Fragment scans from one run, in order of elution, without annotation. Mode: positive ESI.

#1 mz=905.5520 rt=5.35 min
905.5516(100) 904.0297(9) 903.8091(14) 903.5787(19) 903.5118(9) 903.3130(9) 902.5443(14) 901.6618(8) 879.7486(7) 870.7761(7) 861.1897(8) 841.7111(6) 683.4335(7) 601.3269(6) 527.4266(6) 515.2693(8) 463.3387(8) 433.3329(6) 413.3358(7) 365.1311(16) 353.2155(6) 349.2634(7) 338.2762(6) 336.2556(9) 221.1547(6) 139.1488(7) 133.0833(7) 124.0757(6)

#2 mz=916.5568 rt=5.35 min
916.5577(100) 915.0529(12) 914.7034(9) 914.5963(7) 913.5687(9) 913.5197(8) 905.2878(9) 897.1957(7) 872.5194(11) 865.5550(9) 861.2346(8) 602.3146(16) 601.3082(51) 531.8451(7) 515.2706(19) 493.2971(7) 475.3179(9) 457.3763(7) 445.3358(7) 384.3258(7) 375.1888(8) 283.2448(10) 243.1512(8) 222.1411(7) 203.0737(9) 162.9791(8) 99.0355(7)

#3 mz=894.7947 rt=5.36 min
894.8019(100) 893.0618(50) 892.6232(23) 892.5646(17) 891.5974(27) 891.5501(17) 890.9034(13) 890.6208(13) 889.0488(13) 873.2166(12) 764.1287(12) 597.3358(15) 549.0807(13) 528.3400(12) 515.2650(13) 464.3135(14) 457.3842(12) 435.3077(13) 324.2095(12) 309.1951(22) 284.2525(13) 265.1611(23) 250.8037(11) 221.1371(23) 177.0818(13) 133.0894(13) 89.0526(12)

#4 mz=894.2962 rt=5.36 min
894.2912(100) 892.6100(14) 892.0534(8) 891.6245(13) 891.5819(24) 890.5781(8) 889.5939(8) 884.8486(7) 880.8640(8) 877.7914(12) 873.6219(7) 814.9523(7) 747.4442(7) 722.4974(15) 560.3325(7) 467.3260(9) 407.9508(8) 267.1622(7) 177.1094(17) 155.0975(7) 133.0821(25) 103.0564(7)

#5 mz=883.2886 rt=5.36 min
883.2884(100) 881.5928(7) 881.5305(11) 881.2811(9) 881.0510(7) 880.9846(7) 880.9230(8) 879.6262(7) 879.5645(15) 872.0392(9) 860.1108(8) 855.7602(8) 845.2368(7) 813.2700(10) 712.9326(7) 616.4102(8) 567.3790(8) 547.3539(7) 465.3181(7) 363.9195(7) 221.1408(8) 188.0986(7) 183.2120(7) 177.1083(10) 168.1035(17) 133.0824(7) 124.0757(8) 89.0550(12)

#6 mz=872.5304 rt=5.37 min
872.5288(100) 870.7953(10) 870.5499(21) 870.2743(11) 870.0309(7) 869.5805(12) 869.5082(14) 868.6216(7) 863.8806(6) 799.7817(6) 774.0341(7) 722.3592(7) 589.3268(6) 516.3318(7) 515.3542(6) 502.2894(6) 460.7748(7) 432.7757(6) 407.9403(6) 358.7744(6) 347.2456(8) 289.0532(8) 276.1496(7) 221.1317(11) 195.0998(6) 177.1130(14) 133.0842(29)

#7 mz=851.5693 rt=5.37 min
851.5681(100) 850.0098(16) 849.8094(4) 849.6082(11) 849.4880(6) 849.0173(5) 848.5602(8) 848.5090(7) 847.5565(10) 841.3777(3) 814.5760(3) 788.3292(4) 746.9034(4) 694.4245(3) 483.2641(3) 433.2534(3) 402.2943(3) 391.2893(3) 380.7868(3) 377.2226(4) 221.1650(3) 221.1329(3) 210.1107(4) 177.1085(10) 146.0904(7) 133.0856(8) 124.0745(3) 89.0530(8)

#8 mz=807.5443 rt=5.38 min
807.5458(100) 805.5847(5) 805.5309(6) 805.0839(3) 805.0135(2) 804.9703(2) 804.5637(5) 804.5154(6) 804.0359(2) 803.5459(5) 803.4926(2) 803.0917(2) 734.6774(2) 694.0276(2) 685.0066(2) 487.2391(2) 468.2906(2) 425.3350(2) 399.1869(2) 365.1292(6) 345.1875(3) 337.1221(4) 284.2631(2) 215.1413(2) 177.1100(3) 141.0345(2) 139.1430(2) 133.0827(2)

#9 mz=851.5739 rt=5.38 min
851.5726(38) 850.0134(100) 849.7717(12) 849.5815(20) 849.5325(22) 849.4542(7) 849.2648(6) 849.0229(33) 848.5703(7) 847.5792(16) 847.5187(11) 841.5671(7) 839.5281(7) 837.9800(6) 827.3417(6) 684.6310(6) 537.3411(7) 535.3683(7) 521.3517(6) 448.2817(5) 423.3155(7) 389.9030(5) 358.7732(6) 319.8797(5) 303.7576(6) 236.1254(6) 177.1082(15) 164.0793(5)

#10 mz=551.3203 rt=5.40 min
551.3210(100) 549.3690(6) 549.3023(4) 548.5027(1) 548.3640(1) 535.4789(1) 533.3495(1) 533.1788(1) 512.3014(1) 495.2573(2) 478.2612(2) 477.2424(4) 453.2842(1) 451.2649(2) 449.2484(2) 366.2161(1) 325.1609(2) 281.0312(1) 278.0701(1) 270.1243(1) 262.1068(1) 253.1682(1) 229.1534(1) 207.1411(1) 199.1357(1) 179.1377(1) 167.1051(1) 89.0558(2)

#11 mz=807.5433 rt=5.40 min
807.5446(100) 805.9813(41) 805.5284(46) 804.9991(11) 804.5357(9) 804.3730(9) 803.7032(7) 803.5614(11) 803.5093(11) 800.5251(9) 795.0037(12) 765.5093(7) 743.7132(7) 719.4833(8) 694.2877(11) 516.2841(11) 477.7168(8) 409.3090(10) 365.1381(10) 345.2363(8) 337.0977(13) 313.9443(8) 275.1487(8) 270.9001(8) 265.1717(8) 203.0646(8) 144.0773(12) 133.0855(8)

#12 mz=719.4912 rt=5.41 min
719.4907(100) 717.5123(3) 717.4615(3) 717.3134(1) 716.9731(2) 716.9280(1) 716.4839(4) 716.4238(1) 715.5860(1) 715.4875(1) 702.3520(1) 684.5242(1) 684.4672(1) 615.3671(1) 561.4421(1) 522.2845(1) 444.0323(1) 393.2620(1) 366.1574(1) 365.1338(1) 353.2629(1) 337.0970(1) 309.1944(1) 284.2669(2) 263.1241(1) 239.1416(1) 138.0747(1) 133.0816(1)

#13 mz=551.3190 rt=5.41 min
551.3179(100) 549.3776(5) 549.3031(4) 549.2351(1) 548.6105(2) 548.4828(1) 548.3765(1) 530.8551(1) 527.3406(1) 495.2549(1) 477.2360(2) 451.2671(3) 450.2503(1) 449.2503(3) 439.3428(1) 430.3474(1) 377.3012(1) 365.3046(1) 341.1566(1) 321.2385(1) 317.2102(1) 297.2161(1) 268.1367(1) 214.1644(1) 195.0692(1) 178.0960(1) 177.1112(1) 150.0240(1)

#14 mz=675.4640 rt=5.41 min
675.4642(100) 673.4889(8) 673.4457(3) 673.4005(2) 673.3766(2) 672.4705(2) 671.4558(1) 668.5759(1) 658.8029(1) 655.4590(1) 641.3419(1) 537.2924(1) 536.5715(1) 515.3608(1) 444.2846(1) 379.2894(1) 377.7346(1) 365.1349(16) 361.2110(1) 356.1857(1) 347.2653(1) 337.0998(7) 287.1748(1) 284.2631(1) 177.1348(1) 117.0882(1) 111.0414(1) 89.0552(2)

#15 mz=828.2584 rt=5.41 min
828.2495(100) 826.6807(15) 826.5857(37) 826.4816(15) 825.5804(35) 825.5115(16) 824.5738(77) 823.5955(18) 823.4810(11) 819.0126(10) 816.2300(12) 811.5192(13) 800.9919(12) 792.3917(14) 771.1445(11) 635.7357(11) 485.3454(11) 475.2997(12) 365.1454(13) 347.9426(12) 323.8418(10) 281.1860(10) 273.1751(10) 249.1969(10) 237.1300(11) 154.0887(15) 144.0709(13) 133.0827(13)

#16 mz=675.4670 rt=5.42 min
675.4651(100) 673.4813(3) 673.4316(2) 673.3825(2) 672.4653(1) 672.4055(2) 671.4307(1) 621.4362(1) 401.2339(1) 366.1444(1) 365.1353(7) 338.1230(1) 338.0979(1) 337.1047(3) 309.2983(1) 284.2707(1) 272.2667(1) 232.1368(1) 227.1271(1) 177.1147(1) 134.0930(1) 133.0852(1) 124.0784(1)

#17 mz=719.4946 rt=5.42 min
719.4944(100) 717.9745(8) 717.7513(2) 717.4630(26) 717.3873(2) 717.2141(2) 716.9651(21) 716.6584(2) 716.4608(35) 716.3975(3) 715.5247(5) 715.4877(3) 699.8339(2) 613.2161(3) 487.3079(2) 433.2256(2) 396.0649(2) 381.2101(3) 375.2615(2) 345.8748(2) 337.1157(2) 335.3143(3) 295.2441(2) 258.2544(3) 231.1165(2) 219.0822(2) 183.0929(2) 85.1038(3)

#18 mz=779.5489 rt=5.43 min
779.5489(100) 777.5355(6) 777.4758(4) 777.4521(4) 776.5620(4) 776.4761(6) 775.5420(8) 694.4601(3) 502.3336(3) 467.2566(3) 465.3127(5) 458.3591(3) 457.3580(3) 424.3117(3) 380.2773(3) 379.3207(3) 365.1352(5) 349.9050(3) 337.1059(12) 314.1934(4) 299.1487(3) 232.1297(4) 212.1269(3) 210.1162(3) 188.1011(3) 144.0742(3) 133.0802(3) 89.0584(4)

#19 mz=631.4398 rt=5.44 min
631.4405(100) 629.4426(5) 629.3647(1) 629.1989(1) 628.4431(2) 628.3790(1) 627.5369(1) 624.7485(1) 571.3622(1) 492.2627(1) 445.3320(1) 415.3163(1) 402.3121(1) 395.3390(1) 350.2056(1) 333.1773(1) 318.2121(1) 314.2315(1) 285.2606(1) 285.0917(1) 253.1459(1) 237.1339(1) 232.1322(1) 223.0657(1) 198.1241(1) 197.1272(1) 137.0524(1) 103.0653(1)

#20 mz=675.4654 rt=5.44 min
675.4622(100) 673.9348(6) 673.4409(31) 673.3654(2) 672.9360(43) 672.4379(61) 671.2130(2) 660.4584(4) 659.4540(2) 386.1717(2) 383.2598(3) 366.1425(4) 365.1318(22) 347.2975(4) 338.1060(3) 337.0959(5) 329.2019(2) 313.2771(3) 276.2487(2) 276.1518(2) 265.1660(2) 234.1428(3) 215.0977(3) 199.1210(2) 190.1212(4) 137.1040(3) 117.0901(3) 93.0654(3)

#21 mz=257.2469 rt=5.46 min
257.2455(100) 242.1629(4) 241.1915(7) 239.1324(6) 220.8801(4) 215.1986(8) 201.1845(8) 199.0092(8) 192.1614(9) 167.1420(6) 161.1298(6) 159.1344(7) 150.1328(5) 145.1187(9) 135.1130(6) 123.1019(7) 111.1126(6) 109.0961(6) 89.0528(6) 85.0949(6) 84.0804(8) 81.0679(8)

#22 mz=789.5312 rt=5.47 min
789.5338(100) 787.6210(9) 787.5720(6) 787.5181(13) 787.4454(5) 786.5634(8) 786.4974(13) 786.1513(3) 785.5737(9) 785.4877(6) 769.5968(4) 751.4711(7) 720.6281(4) 526.4816(4) 481.3446(4) 476.3371(4) 475.3248(11) 471.3341(5) 471.2976(4) 460.3463(4) 441.3498(5) 365.1326(10) 338.1021(4) 337.1078(6) 281.1735(5) 205.1465(3) 195.0995(5) 147.1143(4)

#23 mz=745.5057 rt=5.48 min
745.5052(100) 743.4999(2) 743.4688(2) 743.1379(1) 742.5625(1) 742.4196(2) 741.5095(3) 715.4561(1) 707.6899(1) 706.4645(1) 583.4481(1) 555.3821(1) 527.2944(1) 504.1121(1) 479.3347(1) 432.3370(1) 429.2784(1) 421.2304(1) 365.1279(1) 337.2991(1) 337.1037(2) 331.2339(1) 295.2484(1) 284.1701(1) 267.2309(1) 254.1416(1) 123.1136(1) 115.9568(1)

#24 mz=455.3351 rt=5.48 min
455.3380(100) 453.3318(11) 453.2897(3) 452.8102(1) 452.3170(5) 439.3454(1) 437.3415(17) 435.2764(2) 424.8274(2) 419.3320(1) 419.1751(2) 417.3234(1) 381.2704(2) 380.3400(1) 325.2813(1) 320.7094(1) 319.2181(1) 315.1670(1) 297.2069(2) 271.1837(1) 249.1628(1) 219.2111(2) 219.1690(2) 203.1806(1) 173.0971(2) 171.1269(1) 163.1218(1) 125.1319(1)

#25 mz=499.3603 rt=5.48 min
499.3620(100) 497.8185(3) 497.3769(13) 497.3228(10) 497.2657(4) 496.3749(4) 488.4992(3) 483.3608(8) 482.5478(2) 482.3747(3) 480.4549(3) 365.7139(3) 313.2687(10) 313.2345(2) 311.2884(2) 307.2246(3) 288.0483(3) 278.2159(5) 255.2340(3) 245.1384(6) 232.1942(2) 189.1119(3) 177.8629(3) 163.1450(3) 137.1283(3) 135.1090(2) 127.1377(2) 99.0326(3)

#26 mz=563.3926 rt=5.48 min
563.3911(40) 561.4196(29) 561.3502(8) 560.8898(7) 560.4227(100) 560.3713(16) 559.4222(13) 506.2791(4) 409.2566(5) 338.2500(4) 337.2311(10) 321.2843(4) 319.2245(4) 313.2727(5) 299.1389(6) 298.1374(17) 267.1548(19) 266.1463(9) 265.1415(5) 252.1243(7) 251.1239(22) 249.1443(12) 221.1146(4) 208.1343(7) 207.1348(81) 207.1009(19) 165.0838(9) 124.0439(7)

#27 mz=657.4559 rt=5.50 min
657.4539(100) 655.4398(2) 655.3417(1) 654.4781(1) 654.4402(1) 654.3484(1) 653.4625(1) 618.4526(1) 581.3423(1) 581.3001(1) 499.3607(1) 483.3665(1) 377.2820(1) 370.2570(1) 341.1552(1) 327.0890(1) 311.2881(1) 304.0333(1) 275.1447(1) 265.0229(1) 261.1090(1) 258.1422(1) 216.1877(1) 215.1425(1) 210.1105(1) 133.0977(1) 111.0662(1) 81.0262(1)

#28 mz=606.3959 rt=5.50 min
606.3967(44) 604.4490(23) 604.3164(36) 603.4456(55) 603.3163(100) 524.4131(3) 523.4126(3) 504.2176(3) 484.3646(3) 483.3562(2) 328.2231(2) 309.2743(2) 293.2097(3) 293.1359(2) 247.1272(2) 177.1081(3) 133.0837(2)

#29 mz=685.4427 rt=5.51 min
685.4425(100) 683.4863(8) 683.4515(9) 683.4075(4) 683.3694(3) 683.2017(2) 682.9681(3) 682.6204(2) 682.4834(2) 682.4305(3) 610.4543(2) 590.4367(3) 589.4326(6) 513.3408(2) 408.7812(2) 386.2349(2) 371.1007(2) 369.1711(2) 369.0708(2) 365.1454(2) 337.1067(4) 331.2127(2) 315.7033(2) 245.1375(2) 221.1322(2) 210.1109(2) 123.0387(2) 111.0761(2)

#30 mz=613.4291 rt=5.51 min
613.4293(100) 611.4188(7) 611.3116(1) 610.3892(2) 610.3430(2) 597.2769(1) 595.5392(2) 595.4361(1) 554.4022(1) 546.3131(1) 534.2778(1) 428.3595(2) 427.3611(1) 410.9192(1) 399.3066(1) 387.7020(1) 372.1017(2) 355.0667(3) 321.2489(1) 317.1721(2) 300.2842(1) 285.0095(1) 283.2614(1) 251.0544(1) 249.1833(1) 233.1581(1) 189.1583(1) 139.1038(1)

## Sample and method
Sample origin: Homo sapiens
Mass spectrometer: maXis
Material: skin
Clinical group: healthy
Data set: DrugMetabolism
